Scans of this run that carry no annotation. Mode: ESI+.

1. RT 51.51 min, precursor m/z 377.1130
303.0396 2
321.0506 12
331.0712 17
349.0818 100
377.1131 65

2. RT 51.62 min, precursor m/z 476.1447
120.0237 15
157.8693 12
324.3477 14
343.3762 13
343.9054 14
368.0759 43
382.8497 16
384.0499 44
389.3076 13
403.2320 13
413.0748 17
431.0880 100
441.0714 52
453.3447 25
458.0880 20
458.1268 32
459.0836 67
467.2586 16

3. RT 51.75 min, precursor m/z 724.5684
274.0345 2
357.0264 2
410.9157 2
436.1408 2
503.9846 2
505.1057 20
506.1085 38
523.1157 47
524.1189 100
616.1735 6
622.1467 2
626.4597 2
631.1563 3
663.1558 2
679.4147 5
688.9583 2
690.6688 2
706.2056 5

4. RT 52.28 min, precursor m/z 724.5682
270.3163 2
276.2932 2
374.2537 2
382.7618 2
493.8309 3
505.1032 12
506.1062 30
523.1130 56
524.1164 100
587.0114 2
591.3467 2
613.1790 2
616.1703 5
655.7667 2
679.4123 6
705.8774 3
706.1998 6
706.4557 3

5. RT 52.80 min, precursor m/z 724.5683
192.9380 3
243.0269 3
292.9062 3
369.8948 3
400.3483 3
504.7326 3
505.1033 12
506.1044 29
523.1129 44
524.1161 100
616.1707 14
631.1570 3
679.4124 6
706.1993 6
706.4499 6
718.6843 4

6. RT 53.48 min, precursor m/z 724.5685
211.1568 4
233.1753 3
307.7177 5
315.2408 4
337.2062 5
415.7743 4
504.8424 3
505.1022 9
506.1060 19
523.1127 43
524.1160 100
532.3469 4
616.1702 28
650.8975 4
678.5436 4
679.4096 12
697.6647 4
714.4050 5

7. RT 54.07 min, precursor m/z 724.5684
243.1174 4
336.2161 4
363.8706 4
424.5205 4
434.0112 3
452.3342 3
478.7473 4
505.1016 13
506.1052 35
523.1121 30
524.1161 100
616.1704 35
678.4964 4
679.4095 16
703.1797 3
705.8896 3
706.4579 4
711.1627 3

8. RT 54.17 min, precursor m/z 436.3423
182.1538 3
209.1649 24
210.1489 22
210.1682 8
211.1522 6
226.1914 52
227.1748 2
227.1948 19
228.1595 5
309.2535 3
325.2964 2
326.2798 4
335.2442 5
336.2281 100
337.2315 69
417.3224 29
418.3252 30
436.3363 18

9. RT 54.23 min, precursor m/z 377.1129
303.0399 2
321.0506 11
331.0713 18
349.0818 100
377.1132 57

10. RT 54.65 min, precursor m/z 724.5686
185.0574 5
231.2141 5
275.8106 5
289.3186 4
492.8820 5
494.5107 5
505.1021 11
506.1048 22
523.1129 43
524.1161 100
616.1708 27
617.1762 5
630.9818 5
650.1323 6
652.9980 5
667.0431 6
679.4117 12
700.3063 5

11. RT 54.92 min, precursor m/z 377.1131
303.0398 2
321.0506 11
331.0712 17
349.0818 100
377.1132 55

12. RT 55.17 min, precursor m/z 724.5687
224.7919 6
241.2585 6
328.6783 6
336.2155 11
343.3967 7
350.8339 6
459.4538 6
493.0462 6
506.1069 21
519.5756 6
523.1131 35
524.1158 100
543.6797 6
616.1711 26
679.4138 12
698.9250 6
705.8741 7
706.4516 11

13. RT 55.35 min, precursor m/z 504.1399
181.1748 3
203.0053 3
215.1278 19
225.8763 3
231.2578 3
291.1156 3
353.3762 3
358.7878 3
396.1519 3
411.0950 5
458.1366 6
459.1387 100
459.2805 18
463.6851 3
474.2842 8
485.0761 9
486.0802 5
486.1119 4

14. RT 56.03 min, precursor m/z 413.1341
175.0027 17
240.2152 4
279.0281 5
306.0766 8
323.0822 5
342.0762 12
364.7190 5
368.0761 9
369.0801 57
369.1827 29
386.0664 56
395.0663 90
396.0526 100
396.1271 31
396.4189 7
397.0541 10
404.2870 8
404.7862 6

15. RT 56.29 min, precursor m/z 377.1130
303.0396 2
321.0504 11
331.0711 17
349.0817 100
377.1131 50

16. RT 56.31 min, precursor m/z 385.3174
234.1776 2
267.1364 2
324.3278 1
334.7276 5
335.2287 2
350.0656 9
367.0920 7
368.0764 100
369.0822 1
372.7143 1

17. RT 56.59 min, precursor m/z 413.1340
227.1746 4
254.1878 3
275.0530 3
306.0775 3
337.2120 43
354.2381 14
368.0768 6
369.0799 22
369.1834 14
369.2382 100
370.8495 3
382.2337 83
386.2635 6
395.0664 10
396.0683 15
396.1277 8
396.2498 7
405.2838 4

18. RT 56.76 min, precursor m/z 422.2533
108.9886 4
122.1016 4
122.8498 4
135.1005 4
172.7891 4
182.1494 4
183.2224 4
203.1574 4
211.9324 4
235.8596 4
276.3374 4
331.9914 4
337.2883 4
361.9234 4
377.1131 61
378.0061 100
396.0166 26
402.1551 5

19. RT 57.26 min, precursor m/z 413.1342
106.1086 5
197.8610 5
220.1073 5
260.2040 5
265.1689 5
285.9646 5
304.1140 6
368.0763 11
369.0800 100
369.1826 85
369.2393 9
371.1801 6
382.2339 7
396.0695 96
396.1276 42
396.4174 9
397.0721 10
404.7862 13

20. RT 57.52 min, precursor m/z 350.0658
304.0240 12
322.0344 100
340.0451 2
350.0658 44

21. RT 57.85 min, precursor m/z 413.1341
112.8656 6
211.0072 5
215.8040 5
249.1128 8
306.0739 6
313.1205 8
368.0762 22
369.0799 95
369.1253 6
369.1826 91
386.0668 10
395.0659 40
396.0695 100
396.1278 49
396.4193 8
397.0720 11
399.3870 6
404.7842 13

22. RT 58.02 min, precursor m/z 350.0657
303.0401 3
304.0239 10
321.0506 13
322.0344 100
331.0710 3
340.0450 2
350.0659 42

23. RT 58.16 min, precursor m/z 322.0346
236.1057 2
294.0397 3
303.0401 15
304.0240 100
322.0346 19

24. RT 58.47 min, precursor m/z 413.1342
155.8342 5
181.0588 5
197.8530 5
249.1117 12
305.1179 5
306.0767 7
368.0780 13
369.0801 100
369.1826 86
370.8570 10
386.0732 7
395.0660 36
396.0696 90
396.1275 48
396.4193 8
397.0708 13
404.7824 14
413.1305 9

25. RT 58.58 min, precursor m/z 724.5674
217.8485 8
237.2557 7
278.1786 6
341.0520 6
368.1195 6
421.8521 6
505.0986 7
506.1054 22
507.9825 7
523.1130 45
524.1165 100
561.7499 6
616.1710 18
679.4095 13
690.6656 7
706.4599 9
707.1129 7
710.0684 7

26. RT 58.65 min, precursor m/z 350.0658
303.0401 8
304.0240 9
304.0432 1
321.0506 29
322.0345 100
331.0712 7
332.0745 1
340.0450 2
340.2593 2
340.7608 1
350.0660 54

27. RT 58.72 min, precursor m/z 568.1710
201.1023 19
202.1059 13
238.2942 10
290.1222 10
343.3068 69
350.0661 38
351.0699 27
368.0767 86
369.0800 100
384.8056 11
435.3323 29
453.3441 60
506.1063 45
524.1167 59
550.4332 18
551.0117 17
551.1646 59
551.4654 45

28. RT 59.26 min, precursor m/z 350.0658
303.0401 5
304.0240 10
304.0436 1
321.0217 1
321.0506 21
322.0345 100
322.0552 4
331.0710 5
332.0745 1
340.0450 2
340.2592 4
340.7610 3
350.0661 34

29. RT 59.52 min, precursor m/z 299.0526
109.0759 3
158.9763 3
160.9734 26
174.9890 5
176.0387 9
177.0420 3
178.0358 9
186.9890 7
200.9870 5
201.0047 3
201.9902 8
202.9839 65
213.0046 8
231.0152 5
255.0089 5
256.0123 16
257.0057 100
299.0525 35

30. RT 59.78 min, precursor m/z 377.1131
303.0395 2
321.0505 10
331.0712 18
349.0818 100
377.1132 54

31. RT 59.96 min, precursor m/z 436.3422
182.1540 3
209.1649 19
210.1489 19
210.1682 5
211.1521 4
226.1914 50
227.1948 14
228.1591 4
309.2536 3
310.2572 2
326.2803 3
335.2442 5
336.2281 100
337.2315 51
357.8762 2
417.3224 32
418.3251 21
436.3362 11

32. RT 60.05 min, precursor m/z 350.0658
303.0401 5
304.0240 8
304.0434 1
321.0505 17
322.0345 100
331.0711 4
332.0744 1
340.0450 3
340.2592 5
340.7611 3
350.0660 23

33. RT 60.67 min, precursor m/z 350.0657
303.0399 5
304.0240 9
304.0432 1
307.0233 1
321.0505 19
322.0345 100
331.0711 4
332.0749 2
340.0452 2
340.2593 6
340.7610 5
350.0661 26

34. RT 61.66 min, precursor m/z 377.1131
303.0398 3
321.0506 11
331.0712 18
349.0818 100
377.1132 51

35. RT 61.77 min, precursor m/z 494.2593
155.0705 8
173.0812 3
191.0915 3
259.1184 17
260.1219 21
277.1288 13
278.1324 15
345.1551 21
346.1586 45
363.1659 39
364.1694 100
431.1924 4
432.1960 32
449.2031 10
450.2063 86
467.0521 6
477.0733 7
477.1091 18

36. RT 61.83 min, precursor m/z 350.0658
303.0401 5
304.0239 10
304.0438 1
321.0506 17
322.0345 100
331.0711 4
332.0745 1
340.0450 2
340.2592 4
340.7612 4
350.0661 25

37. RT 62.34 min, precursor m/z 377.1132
303.0396 2
321.0506 11
331.0712 18
349.0818 100
377.1133 51

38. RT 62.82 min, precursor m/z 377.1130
303.0397 2
321.0506 12
331.0712 16
349.0817 100
377.1131 56

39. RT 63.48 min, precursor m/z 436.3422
182.1537 2
209.1649 20
210.1489 20
210.1682 7
211.1522 4
226.1914 51
227.1948 15
228.1594 5
308.2680 2
309.2535 3
318.2176 1
326.2805 3
335.2444 5
336.2281 100
337.2314 50
417.3224 33
418.3252 24
436.3364 11

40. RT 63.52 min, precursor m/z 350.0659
303.0401 6
304.0240 10
304.0432 1
321.0507 24
322.0345 100
331.0711 5
332.0746 1
340.0452 2
340.2592 6
340.7611 4
350.0661 33

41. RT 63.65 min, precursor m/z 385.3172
120.0244 1
136.8780 1
152.0582 1
175.0028 2
202.0495 1
236.1020 1
305.7179 1
324.3261 8
334.7270 2
350.0663 7
353.2032 2
357.0606 2
358.0583 3
363.0687 3
365.0412 1
367.0923 8
368.0764 100
372.0741 36

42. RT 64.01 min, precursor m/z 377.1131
303.0398 2
321.0506 12
331.0713 17
349.0818 100
377.1132 49

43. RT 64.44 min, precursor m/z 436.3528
209.1649 26
210.1489 23
210.1683 10
211.1520 7
226.1914 50
227.1747 2
227.1948 26
228.1595 4
229.1627 2
308.2691 2
309.2536 4
310.2574 2
326.2806 4
335.2448 5
336.2281 100
337.2314 88
417.3224 24
418.3252 36

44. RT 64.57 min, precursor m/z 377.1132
303.0399 2
321.0505 12
331.0712 17
349.0818 100
377.1132 51

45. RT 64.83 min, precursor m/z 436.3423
182.1545 2
209.1649 20
210.1489 19
210.1684 6
211.1522 4
226.1914 49
227.1742 1
227.1948 15
228.1594 4
309.2537 3
310.2567 1
326.2800 3
335.2445 5
336.2282 100
337.2315 55
417.3225 30
418.3254 24
436.3364 10

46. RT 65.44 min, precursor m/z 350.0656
303.0400 8
304.0240 10
304.0433 2
321.0507 29
322.0346 100
331.0711 6
332.0747 2
340.0451 3
340.2593 5
340.7614 4
350.0662 31

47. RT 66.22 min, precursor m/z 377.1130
303.0395 2
321.0506 11
331.0712 17
349.0817 100
377.1131 53

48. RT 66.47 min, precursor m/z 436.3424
182.1542 2
209.1649 22
210.1488 22
210.1682 8
211.1522 6
226.1914 48
227.1948 21
228.1595 4
229.1626 2
309.2532 4
325.2961 2
326.2801 3
335.2442 4
336.2281 100
337.2314 72
417.3223 27
418.3252 30
436.3365 13

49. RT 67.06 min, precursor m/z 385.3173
114.0030 2
136.1513 1
186.8123 1
202.0498 2
210.0794 2
234.1781 2
271.2264 1
274.8024 1
277.7285 2
293.1332 1
321.9149 1
324.3260 13
334.7281 3
350.0653 6
357.0591 3
367.0925 8
368.0764 100
372.0727 3

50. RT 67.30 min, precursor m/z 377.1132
303.0396 2
321.0505 10
331.0711 18
349.0817 100
377.1132 51

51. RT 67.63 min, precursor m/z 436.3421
182.1538 3
209.1649 22
210.1489 22
210.1682 8
211.1521 5
226.1914 51
227.1948 17
228.1593 4
309.2531 4
318.2172 2
326.2803 3
335.2441 5
336.2281 100
337.2315 59
391.3427 2
417.3223 31
418.3254 27
436.3363 10

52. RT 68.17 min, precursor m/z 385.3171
152.0116 2
157.9964 2
200.1091 2
202.0497 2
232.2433 2
234.1774 2
324.3259 24
334.7275 7
335.2289 3
338.3822 1
350.0673 5
357.0591 2
358.0576 5
362.8159 2
363.0690 5
367.0918 10
368.0764 100
372.0738 29

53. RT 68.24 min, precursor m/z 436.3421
182.1537 2
209.1650 20
210.1489 23
210.1682 6
211.1521 5
226.1914 52
227.1948 17
228.1595 3
309.2534 4
310.2570 2
326.2802 2
335.2445 5
336.2281 100
337.2315 54
391.3423 2
417.3225 33
418.3253 23
436.3361 9

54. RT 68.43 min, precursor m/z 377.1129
303.0390 2
321.0506 11
331.0712 17
349.0817 100
377.1132 52

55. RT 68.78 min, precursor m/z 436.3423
182.1538 2
209.1649 20
210.1489 19
210.1683 6
211.1522 4
226.1914 49
227.1949 14
228.1595 4
308.2696 2
309.2536 2
318.2175 2
326.2806 2
335.2444 5
336.2282 100
337.2315 47
417.3224 30
418.3253 21
436.3363 13

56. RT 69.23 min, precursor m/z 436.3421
182.1539 3
209.1649 19
210.1490 21
210.1682 7
211.1523 5
226.1914 49
227.1948 18
228.1594 5
229.1628 2
309.2536 4
326.2806 3
335.2441 5
336.2281 100
337.2315 65
391.3423 2
417.3224 27
418.3255 29
436.3358 8

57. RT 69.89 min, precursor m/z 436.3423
182.1538 2
209.1649 21
210.1489 19
210.1682 6
211.1521 4
226.1913 49
227.1947 14
228.1593 3
229.1624 1
309.2534 4
310.2567 1
326.2802 3
335.2438 5
336.2281 100
337.2314 49
417.3223 30
418.3253 21
436.3362 10

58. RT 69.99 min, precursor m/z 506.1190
213.8946 5
222.1992 5
225.2857 5
279.9987 5
299.1483 8
313.1646 19
384.0505 14
396.1356 5
397.1435 5
412.0445 100
412.1008 13
413.0486 59
413.1176 6
443.2253 6
461.1139 25
487.0918 33
488.0950 23
488.2839 19

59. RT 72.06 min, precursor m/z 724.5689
188.8884 16
275.8069 14
318.3156 16
330.0996 13
407.8130 14
461.7230 16
476.4872 14
505.1061 19
506.1089 31
523.1159 33
524.1187 100
552.1345 14
583.3928 14
650.8893 15
679.4113 35
698.1208 28
707.1249 42
719.9984 19

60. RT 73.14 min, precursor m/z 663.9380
326.2816 12
327.2841 15
336.2282 12
337.2315 15
338.2310 7
415.2342 10
436.3143 10
436.3367 12
437.3204 21
438.3238 24
452.3614 8
453.3635 35
454.3662 46
563.3973 17
564.4022 57
582.3000 23
645.4969 100
646.4976 16

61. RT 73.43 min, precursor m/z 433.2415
267.1228 1
268.1261 2
372.1204 1
385.0919 9
387.1073 1
387.1801 4
388.1834 21
399.1075 1
400.1153 5
403.1023 58
417.1179 7
418.0865 7
418.1257 100
419.0905 1

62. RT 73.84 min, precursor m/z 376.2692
303.0395 2
313.2015 1
321.0504 10
331.0711 16
331.2115 2
349.0817 100
367.0923 1

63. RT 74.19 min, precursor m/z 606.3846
213.1128 2
227.1284 5
245.1389 3
355.2119 18
369.2277 11
373.2225 37
383.2074 4
387.2014 1
387.2382 21
397.2232 7
401.2173 22
415.2332 21
525.3063 100
543.3170 90
561.3275 43
588.3683 1

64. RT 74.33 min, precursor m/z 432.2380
267.1227 2
268.1259 3
281.1016 2
282.1055 3
370.1729 4
387.1801 11
388.1836 100
403.1022 5
418.1255 11

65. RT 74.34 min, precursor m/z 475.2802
129.0925 6
132.1660 6
151.0926 6
156.0845 5
166.1863 5
204.9015 5
243.9544 5
249.3019 6
303.2361 6
375.2913 53
393.3017 50
457.2152 100
457.3348 52
466.2682 15
471.9953 6
473.0361 6

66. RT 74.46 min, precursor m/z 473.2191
264.2326 1
355.2755 2
373.2853 69
375.2927 2
391.2960 50
393.3021 3
455.2096 100

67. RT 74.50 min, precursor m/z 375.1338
313.1024 7
326.0740 4
341.0976 1
343.0812 4
344.0845 41
358.1049 5
359.1080 100
375.1338 50

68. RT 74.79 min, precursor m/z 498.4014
143.9212 33
162.0217 37
184.9527 36
272.8179 35
347.9984 34
389.3519 38
433.8846 40
435.2749 78
435.3105 100
435.3465 51
438.4302 81
445.4512 49
453.3421 80
454.3424 42

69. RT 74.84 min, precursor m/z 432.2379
250.1156 3
267.1228 30
268.1261 39
320.9190 9
322.9163 8
351.1947 6
352.2036 15
370.1729 8
385.0920 3
387.1789 13
387.1993 4
388.1818 100
388.2024 30
403.1024 23
418.0869 11
418.1258 48
419.0905 5
419.1300 3

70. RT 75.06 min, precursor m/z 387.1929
175.0152 1
202.0501 3
231.0779 2
331.1305 93
332.1339 100
337.2116 2
355.2228 3
369.2384 13
370.2418 4
373.0916 1

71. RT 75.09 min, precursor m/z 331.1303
175.0156 100
176.0189 40
181.0262 4
199.0881 1
202.0490 1
227.0470 9
228.0503 7
231.0781 28
232.0384 1
232.0814 21
275.0680 48
276.0713 56
303.0775 2
314.1238 2

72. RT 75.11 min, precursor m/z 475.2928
171.8910 5
207.9551 6
233.1651 18
331.1207 5
385.2308 12
386.2308 5
387.1928 30
388.1967 100
393.2998 5
409.2463 9
409.7472 5
412.2745 6
430.2072 5
447.0970 5
452.2680 5
457.3350 12
466.2662 16
466.7715 9

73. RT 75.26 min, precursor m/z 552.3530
343.3069 1
355.2287 7
435.3360 1
443.2815 100
461.2920 27
471.2766 8
489.2874 25
507.2314 3
507.2993 2
534.4407 2

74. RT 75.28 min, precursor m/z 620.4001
227.1289 10
245.1397 1
369.2291 29
387.2399 58
397.2241 7
401.2195 2
401.2571 1
415.2350 31
539.3245 100
557.3349 83
575.3453 38
601.4721 1

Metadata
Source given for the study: environmental samples
Acquired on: LTQ Orbitrap Velos Pro
Microcosm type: biotic
Setting: Alex Branch stream
Treatment: DBNPA biocide
Material: stream water
Time: day 21
Health: hydraulic fracturing impacted
Data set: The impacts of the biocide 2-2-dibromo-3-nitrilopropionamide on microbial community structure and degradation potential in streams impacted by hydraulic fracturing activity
